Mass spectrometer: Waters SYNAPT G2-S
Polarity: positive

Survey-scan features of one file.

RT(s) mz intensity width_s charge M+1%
789 648.289 1.2e3 37 - -
789 180.102 1.0e3 15 - -
790 603.278 2.4e3 89 - -
790 324.150 1.2e3 6 - -
790 714.310 1.1e3 2 - -
791 533.236 1.3e3 11 - -
793 604.277 1.2e3 3 - -
794 533.244 1.2e3 13 - -
798 599.234 9.9e2 22 - -
799 758.223 1.6e3 12 - -
799 462.190 1.1e3 16 1 40
802 621.290 9.7e2 17 - -
802 701.315 1.7e3 87 - -
803 675.319 1.0e3 7 - -
806 461.205 2.8e3 202 - -
806 573.237 1.0e3 5 - -
806 324.155 1.0e3 2 - -
807 556.244 1.1e3 15 - -
807 515.216 1.0e3 34 - -
808 428.034 1.0e3 13 - -
811 572.234 2.4e3 89 - -
813 409.178 1.1e3 5 - -
816 307.129 1.1e3 13 - -
818 324.153 1.3e3 3 - -
818 400.141 1.2e3 4 - -
818 329.110 1.2e3 5 - -
819 489.207 9.6e2 14 - -
819 275.094 9.5e2 10 - -
820 324.148 1.1e3 16 - -
820 714.307 1.4e3 21 - -
820 684.206 1.3e3 4 - -
820 621.290 9.6e2 22 - -
821 432.173 1.1e3 3 - -
821 422.195 1.2e3 5 - -
823 493.233 1.4e3 8 1 34
824 533.229 9.9e2 8 - -
826 501.197 2.6e3 83 - -
826 659.245 1.4e3 13 - -
828 111.092 1.2e3 3 - -
830 759.223 1.1e3 5 - -
830 785.346 1.1e3 4 1 46
830 375.097 1.2e3 42 - -
833 557.227 9.6e2 18 - -
836 324.153 1.3e3 4 - -
837 714.306 1.3e3 9 - -
837 675.315 1.2e3 2 - -
837 648.290 1.1e3 4 - -
838 751.232 1.0e3 4 - -
838 630.287 1.3e3 3 1 35
844 745.356 1.2e3 4 - -
846 659.247 9.6e2 5 - -
846 635.307 1.2e3 17 - -
847 675.317 1.1e3 8 - -
848 772.352 1.1e3 11 - -
848 533.245 1.2e3 4 - -
848 391.152 1.7e3 10 - -
848 556.241 1.1e3 27 - -
848 347.313 1.0e3 11 - -
849 714.307 1.6e3 53 - -
851 149.026 2.0e3 88 - -
852 537.266 1.2e3 11 - -
852 422.194 1.2e3 16 - -
852 557.225 1.0e3 17 - -
853 480.217 1.1e3 13 - -
853 517.171 1.7e3 52 - -
854 493.231 1.4e3 49 - -
854 432.180 1.3e3 6 - -
854 785.344 1.2e3 5 - -
858 631.280 1.0e3 8 - -
860 324.147 1.1e3 2 - -
861 741.307 9.9e2 12 - -
861 485.204 9.5e2 15 - -
863 564.269 1.3e3 5 - -
864 324.151 1.2e3 5 - -
866 730.281 9.7e2 22 - -
867 390.169 1.2e3 4 - -
867 781.401 1.0e3 3 - -
868 577.252 1.5e3 34 - -
868 772.350 1.1e3 11 - -
870 745.351 1.4e3 13 - -
872 324.149 1.2e3 20 - -
872 670.273 1.0e3 7 - -
875 701.316 1.3e3 8 1 53
875 674.315 2.1e3 68 - -
876 745.352 1.2e3 22 - -
879 506.216 1.5e3 9 - -
879 816.391 1.0e3 13 - -
879 329.109 9.8e2 5 - -
879 346.309 3.3e3 341 - -
879 588.208 1.6e3 10 - -
880 643.270 1.9e3 24 - -
882 644.274 9.8e2 7 - -
882 701.316 1.3e3 20 - -
882 630.279 1.7e3 25 - -
884 751.230 1.3e3 10 - -
884 635.309 1.1e3 3 - -
886 557.229 1.0e3 12 - -
887 462.189 9.7e2 12 - -
887 670.274 9.6e2 6 - -
890 745.345 1.0e3 4 - -
892 643.277 1.1e3 2 - -
893 659.245 1.0e3 14 - -
893 390.170 1.0e3 2 - -
893 577.250 1.2e3 2 - -
894 302.104 1.7e3 29 - -
896 577.253 1.1e3 11 - -
897 156.962 9.9e2 5 - -
897 760.221 1.2e3 4 - -
897 212.237 1.1e3 40 - -
897 506.215 1.3e3 21 - -
899 751.236 1.1e3 2 - -
902 529.889 8.3e3 4 1 35
902 542.920 7.8e3 4 - -
902 525.893 6.2e3 4 1 43
902 356.935 5.1e3 4 - -
902 546.914 1.8e3 4 - -
902 559.946 1.6e3 4 - -
904 414.164 1.1e3 9 - -
905 306.306 1.2e3 24 - -
911 324.149 1.1e3 26 - -
913 199.108 1.2e3 11 - -
913 572.234 1.0e3 3 - -
913 687.199 1.2e3 33 - -
913 686.199 3.0e3 21 1 15
913 836.240 1.0e3 3 - -
914 982.268 1.1e3 4 - -
916 761.217 3.5e3 22 1 56
916 461.204 1.4e3 16 - -
924 833.238 1.5e4 21 1 79
924 515.536 4.5e3 20 - -
927 832.238 1.8e4 23 - -
927 836.235 2.9e3 21 1 42
934 909.255 8.1e3 24 - -
935 911.252 1.6e3 22 - -
938 906.256 1.9e4 24 1 87
938 910.254 4.1e3 24 - -
944 570.595 1.2e3 17 1 46
945 980.275 2.2e4 26 1 93
949 182.190 3.8e3 56 - -
954 1054.294 2.6e4 23 1 105
954 281.051 1.5e3 90 - -
954 570.596 1.3e3 8 1 50
955 761.221 1.9e3 21 - -
957 1095.317 1.2e3 7 1 90
964 1132.310 7.1e3 32 - -
967 1128.312 1.9e4 32 1 102
967 1133.309 3.4e3 34 1 39
967 355.069 2.0e3 80 - -
975 429.087 1.2e3 26 - -
979 762.221 1.2e3 4 - -
980 688.199 1.1e3 15 - -
980 796.735 9.6e2 25 - -
980 551.501 9.9e2 27 - -
992 824.768 1.1e3 11 - -
992 269.099 1.0e3 5 - -
993 550.627 5.1e3 45 1 46
1033 909.255 2.7e3 59 - -
1033 984.280 1.2e3 21 - -
1041 253.120 1.0e3 8 - -
1058 348.327 1.1e3 17 - -
1058 551.630 9.6e2 27 - -
1075 1057.295 2.1e3 20 - -
1083 762.216 1.8e3 106 1 35
1083 836.232 1.6e3 17 - -
1092 516.539 1.0e3 39 - -
1092 909.254 3.1e3 99 1 28
1095 1058.290 1.5e3 36 - -
1095 182.190 4.2e3 284 - -
1095 182.081 1.1e3 37 - -
1095 346.310 1.0e3 31 - -
1096 761.218 4.1e3 183 - -
1096 538.162 1.3e3 39 - -
1101 1058.302 9.8e2 7 - -
1104 613.181 1.5e3 55 - -
1104 910.252 1.5e3 58 - -
1106 836.235 1.4e3 24 - -
1109 688.197 1.4e3 90 1 35
1116 346.309 1.0e3 38 1 29
1124 687.200 3.1e3 81 - -
1124 1132.312 1.3e3 9 - -
1134 612.181 3.9e3 192 - -
1134 536.164 3.8e3 222 1 52
1134 240.232 1.2e3 91 1 25
1144 242.285 1.3e3 25 - -
1148 751.230 3.4e3 147 - -
1148 613.182 1.7e3 69 - -
1150 149.026 1.1e3 49 - -
1155 836.236 1.4e3 41 - -
1155 1132.306 1.0e3 17 - -
1160 1131.314 1.5e3 11 1 28
1181 833.239 4.1e3 5 - -
1181 355.071 9.7e2 5 - -
1181 908.260 2.7e3 11 - -
1185 335.341 1.1e3 24 - -
1186 538.163 1.4e3 38 - -
1186 488.510 9.8e2 7 - -
1187 751.231 4.2e3 57 - -
1187 306.306 1.5e3 30 - -
1199 402.408 1.1e3 12 - -
1200 570.596 1.1e3 39 - -
1200 516.540 1.2e3 12 - -
1207 268.299 1.5e3 176 - -
1212 836.236 1.2e3 40 - -
1216 909.250 1.3e3 9 - -
1218 688.198 1.2e3 52 - -
1225 752.234 1.8e3 96 - -
1225 241.273 1.3e3 16 - -
1234 762.225 1.1e3 14 - -
1236 285.334 1.5e3 7 - -
1236 551.631 1.3e3 13 - -
1236 1058.292 1.1e3 5 - -
1251 910.252 1.2e3 52 - -
1252 833.238 5.0e3 150 - -
1252 1129.313 2.2e3 38 - -
1252 1131.310 1.4e3 60 1 61
1252 460.477 9.8e2 19 - -
1257 983.280 1.8e3 7 1 34
1262 1129.312 1.9e3 39 - -
1263 983.273 1.9e3 37 - -
1264 1056.292 2.9e3 130 - -
1276 1055.299 2.2e3 12 - -
1290 157.974 1.2e3 23 - -
1290 306.306 1.3e3 62 - -
1290 1129.312 1.9e3 17 - -
1290 984.272 1.1e3 15 1 40
1297 335.340 1.1e3 63 - -
1303 983.280 1.5e3 7 - -
1303 388.392 9.6e2 34 - -
1308 752.241 1.4e3 7 - -
1319 155.974 2.2e3 7 - -
1319 157.975 1.5e3 6 - -
1325 688.197 9.7e2 18 - -
1329 836.235 1.1e3 16 - -
1329 115.958 1.7e3 178 - -
1329 984.275 1.2e3 24 - -
1343 155.974 1.6e3 16 - -
1343 157.975 9.6e2 15 1 19
1353 983.273 1.8e3 55 1 44
1354 1131.311 1.3e3 21 - -
1356 910.256 1.0e3 19 - -
1357 984.274 1.1e3 18 1 24
1368 910.260 1.1e3 5 - -
1369 516.540 1.0e3 61 - -
1369 909.267 9.9e2 11 - -
1379 1058.287 9.8e2 4 - -
1385 909.257 2.0e3 12 - -
1395 538.163 1.0e3 3 - -
1396 1058.294 1.1e3 28 - -
1405 613.184 9.6e2 7 - -
1419 1130.295 1.0e3 8 - -
1430 910.252 1.1e3 13 1 55
1434 1131.310 1.2e3 14 - -
1445 983.273 1.7e3 42 1 39
1457 761.220 2.5e3 24 - -
1463 873.263 1.3e3 8 1 61
1463 948.279 1.2e3 8 1 83
1463 947.286 1.1e3 6 - -
1477 1131.320 1.0e3 9 - -
1483 981.278 2.7e3 11 - -
